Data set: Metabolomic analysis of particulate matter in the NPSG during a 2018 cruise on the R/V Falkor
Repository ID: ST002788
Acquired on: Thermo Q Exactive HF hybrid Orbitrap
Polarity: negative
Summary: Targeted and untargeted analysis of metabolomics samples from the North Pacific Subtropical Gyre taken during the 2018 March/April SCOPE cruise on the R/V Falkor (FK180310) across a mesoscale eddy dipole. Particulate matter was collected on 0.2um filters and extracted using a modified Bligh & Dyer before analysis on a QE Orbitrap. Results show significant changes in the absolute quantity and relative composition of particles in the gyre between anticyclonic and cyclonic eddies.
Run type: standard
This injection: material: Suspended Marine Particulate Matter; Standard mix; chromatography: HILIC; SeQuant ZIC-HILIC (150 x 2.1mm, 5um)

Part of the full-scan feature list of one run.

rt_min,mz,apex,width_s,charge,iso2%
3.20,131.035,5.4e5,6,-,-
3.20,118.040,4.9e5,4,-,-
3.20,121.051,4.5e5,4,-,-
3.20,134.035,4.5e5,4,-,-
3.20,130.040,4.1e5,6,-,-
3.20,123.055,3.9e5,5,-,-
3.20,171.067,3.6e5,4,-,-
3.20,147.067,3.3e5,6,-,-
3.20,146.071,2.6e5,3,-,-
3.20,110.035,1.9e5,12,-,-
3.20,305.764,1.8e5,16,-,-
3.20,130.930,1.6e5,24,-,-
3.20,132.867,1.4e5,16,-,-
3.20,133.040,1.4e5,7,-,-
3.20,117.937,1.1e5,23,-,-
3.20,392.699,9.4e4,7,-,-
3.21,346.872,2.3e5,43,-,-
3.21,227.357,1.4e5,12,-,-
3.21,96.984,1.0e5,26,-,-
3.21,215.074,8.4e4,10,-,-
3.23,125.899,3.2e5,23,-,-
3.23,229.108,1.1e5,18,-,-
3.24,61.017,2.0e5,11,-,-
3.24,60.974,1.5e5,15,-,-
3.24,77.968,9.7e4,5,-,-
3.24,227.201,9.0e4,13,-,-
3.26,259.119,3.7e5,258,-,-
3.26,185.154,1.4e5,8,-,-
3.26,155.070,1.2e5,36,-,-
3.26,227.129,1.1e5,31,-,-
3.26,203.834,1.1e5,17,-,-
3.26,204.872,8.0e4,6,-,-
3.27,435.805,2.9e5,16,-,-
3.27,651.808,2.1e5,9,-,-
3.27,201.124,1.4e5,19,-,-
3.27,315.145,1.1e5,12,-,-
3.29,430.835,3.0e5,25,-,-
3.30,417.839,2.4e5,18,-,-
3.30,419.837,2.2e5,25,-,-
3.30,249.098,1.2e5,79,-,-
3.32,127.896,1.5e5,31,-,-
3.33,95.024,2.0e5,21,-,-
3.33,154.946,1.4e5,76,-,-
3.33,375.203,1.2e5,23,-,-
3.33,96.008,7.7e4,17,-,-
3.35,196.910,2.1e5,20,-,-
3.38,60.870,5.9e5,7,-,-
3.38,113.035,9.3e4,7,-,-
3.40,60.957,3.1e5,22,-,-
3.41,238.948,1.5e5,43,-,-
3.41,133.991,1.4e5,17,-,-
3.41,78.918,1.2e5,37,-,-
3.43,198.923,1.5e5,10,-,-
3.43,126.904,1.4e5,14,-,-
3.43,134.981,1.2e5,10,-,-
3.44,61.027,3.3e5,17,-,-
3.44,89.023,8.4e4,17,-,-
3.46,101.034,8.2e4,5,-,-
3.47,60.979,1.8e5,27,-,-
3.47,117.928,1.1e5,9,-,-
3.47,273.098,9.4e4,8,-,-
3.47,102.055,9.2e4,7,-,-
3.49,219.124,1.2e5,60,-,-
3.49,391.198,9.7e4,14,-,-
3.50,239.056,2.2e5,26,-,-
3.52,115.039,1.5e5,105,-,-
3.53,113.060,1.3e5,49,-,-
3.55,82.040,6.1e5,5,-,-
3.55,60.869,5.3e5,13,-,-
3.55,65.013,5.1e5,5,-,-
3.55,562.874,4.5e5,34,-,-
3.55,162.959,4.3e5,4,-,-
3.55,289.130,3.8e5,161,-,-
3.55,66.009,2.8e5,7,-,-
3.55,61.027,2.8e5,16,-,-
3.55,111.019,2.1e5,55,-,-
3.55,287.114,1.7e5,8,-,-
3.55,142.962,1.3e5,10,-,-
3.55,187.061,1.3e5,20,-,-
3.55,121.040,1.2e5,21,-,-
3.55,155.071,1.2e5,11,-,-
3.56,93.045,1.5e5,21,-,-
3.56,101.034,1.0e5,7,-,-
3.58,108.056,1.1e5,20,-,-
3.60,137.035,2.5e5,23,-,-
3.60,74.024,1.4e5,20,-,-
3.60,213.089,8.3e4,16,-,-
3.61,60.973,1.8e5,15,-,-
3.61,141.965,1.0e5,10,-,-
3.63,373.187,8.5e4,6,-,-
3.63,103.039,7.3e4,5,-,-
3.64,75.008,1.9e5,25,-,-
3.64,213.073,1.2e5,38,-,-
3.64,312.902,1.0e5,19,-,-
3.66,227.350,1.8e5,14,-,-
3.66,61.010,1.7e5,6,-,-
3.66,60.974,1.4e5,10,-,-
3.67,227.355,1.9e5,82,-,-
3.67,241.108,9.9e4,35,-,-
3.67,96.984,8.5e4,10,-,-
